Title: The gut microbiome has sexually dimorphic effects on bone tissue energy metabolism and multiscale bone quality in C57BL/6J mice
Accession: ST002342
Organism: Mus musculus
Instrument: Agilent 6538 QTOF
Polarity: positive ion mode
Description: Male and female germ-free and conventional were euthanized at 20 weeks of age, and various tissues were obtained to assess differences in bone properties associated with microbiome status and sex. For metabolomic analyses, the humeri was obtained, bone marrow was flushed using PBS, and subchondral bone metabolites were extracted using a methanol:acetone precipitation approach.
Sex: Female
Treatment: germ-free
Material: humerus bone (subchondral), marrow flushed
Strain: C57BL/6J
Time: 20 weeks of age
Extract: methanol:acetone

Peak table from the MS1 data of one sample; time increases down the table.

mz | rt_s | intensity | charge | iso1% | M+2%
123.154 | 33 | 1.6e3 | - | - | -
284.326 | 33 | 1.5e3 | - | - | -
160.031 | 34 | 3.0e3 | - | - | -
369.258 | 34 | 1.5e3 | - | - | -
113.105 | 34 | 1.5e3 | - | - | -
146.999 | 34 | 1.4e3 | - | - | -
291.116 | 35 | 2.7e3 | - | - | -
136.045 | 35 | 2.7e3 | - | - | -
190.039 | 35 | 2.6e3 | - | - | -
133.980 | 35 | 2.2e3 | - | - | -
269.985 | 35 | 2.0e3 | - | - | -
227.158 | 35 | 1.8e3 | - | - | -
162.008 | 37 | 2.2e3 | - | - | -
158.018 | 37 | 1.6e3 | - | - | -
331.204 | 37 | 1.6e3 | - | - | -
276.059 | 37 | 1.0e3 | - | - | -
295.087 | 38 | 6.0e3 | - | - | -
233.072 | 38 | 2.4e3 | - | - | -
349.176 | 38 | 1.8e3 | - | - | -
133.956 | 38 | 1.7e3 | - | - | -
241.039 | 38 | 1.2e3 | - | - | -
118.120 | 40 | 4.3e3 | - | - | -
215.119 | 40 | 1.7e3 | - | - | -
317.116 | 40 | 1.4e3 | - | - | -
176.062 | 41 | 6.8e3 | - | - | -
138.097 | 41 | 6.7e3 | - | - | -
305.154 | 41 | 4.4e3 | - | - | -
319.145 | 41 | 3.5e3 | - | - | -
104.954 | 41 | 2.0e3 | - | - | -
203.061 | 41 | 1.9e3 | - | - | -
297.164 | 41 | 1.3e3 | - | - | -
136.159 | 41 | 9.2e2 | - | - | -
288.150 | 42 | 2.5e3 | - | - | -
101.114 | 42 | 2.5e3 | - | - | -
177.010 | 42 | 1.5e3 | - | - | -
215.139 | 42 | 1.4e3 | - | - | -
205.038 | 42 | 1.3e3 | - | - | -
213.139 | 44 | 2.1e3 | - | - | -
189.010 | 44 | 1.8e3 | - | - | -
262.129 | 44 | 1.2e3 | - | - | -
296.091 | 44 | 9.9e2 | - | - | -
413.275 | 44 | 9.5e2 | - | - | -
291.110 | 45 | 2.8e3 | - | - | -
198.125 | 45 | 2.4e3 | - | - | -
507.324 | 45 | 1.1e3 | - | - | -
171.182 | 45 | 9.1e2 | - | - | -
355.141 | 46 | 1.9e3 | - | - | -
198.121 | 48 | 2.8e3 | - | - | -
439.127 | 49 | 4.4e3 | - | - | -
389.223 | 53 | 4.4e3 | - | - | -
407.217 | 110 | 6.9e3 | - | - | -
301.122 | 123 | 6.1e3 | - | - | -
928.610 | 128 | 6.1e3 | - | - | -
719.843 | 131 | 6.8e3 | - | - | -
549.861 | 138 | 6.8e3 | - | - | -
104.360 | 138 | 5.5e3 | - | - | -
889.797 | 139 | 6.3e3 | - | - | -
991.606 | 139 | 5.7e3 | - | - | -
311.923 | 142 | 6.8e3 | - | - | -
511.830 | 143 | 5.8e3 | - | - | -
957.783 | 143 | 5.2e3 | - | - | -
804.819 | 144 | 6.9e3 | - | - | -
928.606 | 144 | 6.2e3 | - | - | -
872.802 | 144 | 6.1e3 | - | - | -
104.413 | 144 | 4.6e3 | - | - | -
906.788 | 147 | 5.4e3 | - | - | -
838.804 | 149 | 6.8e3 | - | - | -
855.792 | 150 | 5.6e3 | - | - | -
539.262 | 155 | 6.3e3 | - | - | -
156.135 | 157 | 6.6e3 | - | - | -
272.178 | 157 | 6.2e3 | - | - | -
583.873 | 158 | 6.5e3 | - | - | -
200.950 | 159 | 6.4e3 | - | - | -
104.449 | 159 | 6.0e3 | - | - | -
104.442 | 159 | 5.9e3 | - | - | -
651.855 | 159 | 5.5e3 | - | - | -
104.467 | 159 | 5.5e3 | - | - | -
456.762 | 161 | 6.0e3 | - | - | -
139.117 | 161 | 4.8e3 | - | - | -
202.987 | 162 | 6.7e3 | - | - | -
548.842 | 168 | 6.9e3 | - | - | -
106.112 | 168 | 6.4e3 | - | - | -
198.121 | 169 | 4.3e3 | - | - | -
1037.586 | 170 | 5.8e3 | - | - | -
583.285 | 170 | 5.3e3 | - | - | -
933.562 | 172 | 4.5e3 | - | - | -
159.025 | 173 | 6.1e3 | - | - | -
260.925 | 174 | 4.4e3 | - | - | -
245.133 | 177 | 4.8e3 | - | - | -
567.294 | 181 | 4.9e3 | - | - | -
379.127 | 183 | 3.9e3 | - | - | -
517.835 | 184 | 5.9e3 | - | - | -
147.087 | 185 | 6.7e3 | - | - | -
536.286 | 187 | 6.9e3 | - | - | -
373.118 | 187 | 6.7e3 | - | - | -
151.126 | 188 | 4.6e3 | - | - | -
320.090 | 189 | 5.6e3 | - | - | -
250.950 | 189 | 4.0e3 | - | - | -
104.246 | 191 | 6.3e3 | - | - | -
218.170 | 192 | 4.3e3 | - | - | -
104.958 | 192 | 4.0e3 | - | - | -
523.302 | 193 | 6.0e3 | - | - | -
156.100 | 195 | 6.3e3 | - | - | -
538.277 | 195 | 5.3e3 | - | - | -
104.257 | 196 | 5.8e3 | - | - | -
104.374 | 198 | 4.5e3 | - | - | -
551.820 | 199 | 4.4e3 | - | - | -
104.236 | 200 | 6.9e3 | - | - | -
539.852 | 200 | 4.7e3 | - | - | -
104.229 | 202 | 6.6e3 | - | - | -
104.275 | 202 | 6.0e3 | - | - | -
362.924 | 202 | 5.5e3 | - | - | -
609.244 | 202 | 4.9e3 | - | - | -
139.117 | 203 | 5.0e3 | - | - | -
104.403 | 203 | 3.3e3 | - | - | -
106.108 | 204 | 7.0e3 | - | - | -
104.420 | 204 | 3.5e3 | - | - | -
104.303 | 206 | 5.4e3 | - | - | -
104.293 | 206 | 5.2e3 | - | - | -
641.833 | 206 | 3.9e3 | - | - | -
104.374 | 206 | 3.9e3 | - | - | -
595.349 | 207 | 6.4e3 | - | - | -
101.058 | 207 | 5.5e3 | - | - | -
611.323 | 207 | 4.7e3 | - | - | -
887.771 | 210 | 3.2e3 | - | - | -
588.841 | 211 | 4.8e3 | - | - | -
131.959 | 213 | 4.9e3 | - | - | -
608.866 | 213 | 4.9e3 | - | - | -
336.918 | 213 | 4.2e3 | - | - | -
708.800 | 213 | 4.1e3 | - | - | -
472.898 | 213 | 3.7e3 | - | - | -
362.917 | 214 | 6.9e3 | - | - | -
174.934 | 214 | 6.6e3 | - | - | -
624.846 | 214 | 5.1e3 | - | - | -
420.882 | 214 | 5.1e3 | - | - | -
582.856 | 214 | 4.9e3 | - | - | -
104.954 | 214 | 4.5e3 | - | - | -
352.897 | 214 | 4.4e3 | - | - | -
734.812 | 214 | 4.3e3 | 1 | 71 | -
556.856 | 215 | 5.2e3 | - | - | -
625.854 | 215 | 4.4e3 | - | - | -
640.812 | 215 | 4.1e3 | - | - | -
718.826 | 215 | 3.9e3 | - | - | -
498.891 | 215 | 3.9e3 | - | - | -
870.781 | 215 | 3.3e3 | - | - | -
566.880 | 217 | 5.8e3 | - | - | -
653.267 | 217 | 5.5e3 | - | - | -
151.126 | 217 | 4.7e3 | - | - | -
760.812 | 217 | 3.7e3 | - | - | -
692.827 | 218 | 4.5e3 | - | - | -
626.324 | 218 | 4.2e3 | - | - | -
394.869 | 218 | 3.8e3 | - | - | -
540.878 | 218 | 3.7e3 | - | - | -
625.350 | 219 | 5.3e3 | - | - | -
511.209 | 221 | 5.7e3 | - | - | -
106.062 | 222 | 5.2e3 | - | - | -
618.844 | 222 | 4.1e3 | - | - | -
107.070 | 223 | 6.2e3 | - | - | -
610.352 | 223 | 4.7e3 | - | - | -
120.078 | 223 | 4.0e3 | - | - | -
206.890 | 225 | 5.0e3 | - | - | -
222.864 | 225 | 4.8e3 | - | - | -
595.349 | 226 | 6.1e3 | - | - | -
184.089 | 228 | 4.2e3 | - | - | -
116.887 | 228 | 3.7e3 | - | - | -
224.862 | 228 | 3.2e3 | - | - | -
418.794 | 228 | 2.8e3 | - | - | -
234.891 | 230 | 6.9e3 | - | - | -
604.318 | 230 | 6.3e3 | - | - | -
104.445 | 230 | 4.3e3 | - | - | -
200.064 | 230 | 4.1e3 | - | - | -
318.157 | 232 | 5.1e3 | - | - | -
266.840 | 232 | 3.6e3 | - | - | -
104.339 | 233 | 6.5e3 | - | - | -
636.409 | 233 | 5.4e3 | - | - | -
250.862 | 233 | 5.2e3 | - | - | -
164.139 | 233 | 4.6e3 | - | - | -
697.292 | 233 | 3.8e3 | - | - | -
178.140 | 233 | 3.2e3 | - | - | -
264.839 | 234 | 5.2e3 | - | - | -
104.463 | 234 | 4.7e3 | - | - | -
104.492 | 234 | 4.0e3 | - | - | -
436.856 | 234 | 3.8e3 | - | - | -
104.506 | 234 | 3.6e3 | - | - | -
176.141 | 236 | 5.1e3 | - | - | -
104.428 | 236 | 4.9e3 | - | - | -
104.449 | 236 | 4.3e3 | - | - | -
166.128 | 236 | 4.0e3 | - | - | -
284.044 | 236 | 3.3e3 | - | - | -
625.341 | 237 | 5.4e3 | - | - | -
617.357 | 237 | 5.1e3 | - | - | -
368.864 | 237 | 4.3e3 | - | - | -
134.028 | 238 | 4.6e3 | - | - | -
608.866 | 238 | 4.1e3 | - | - | -
104.516 | 238 | 3.6e3 | - | - | -
116.102 | 240 | 4.5e3 | - | - | -
669.302 | 240 | 4.1e3 | - | - | -
136.045 | 243 | 5.0e3 | - | - | -
348.923 | 247 | 5.3e3 | - | - | -
311.898 | 247 | 4.7e3 | - | - | -
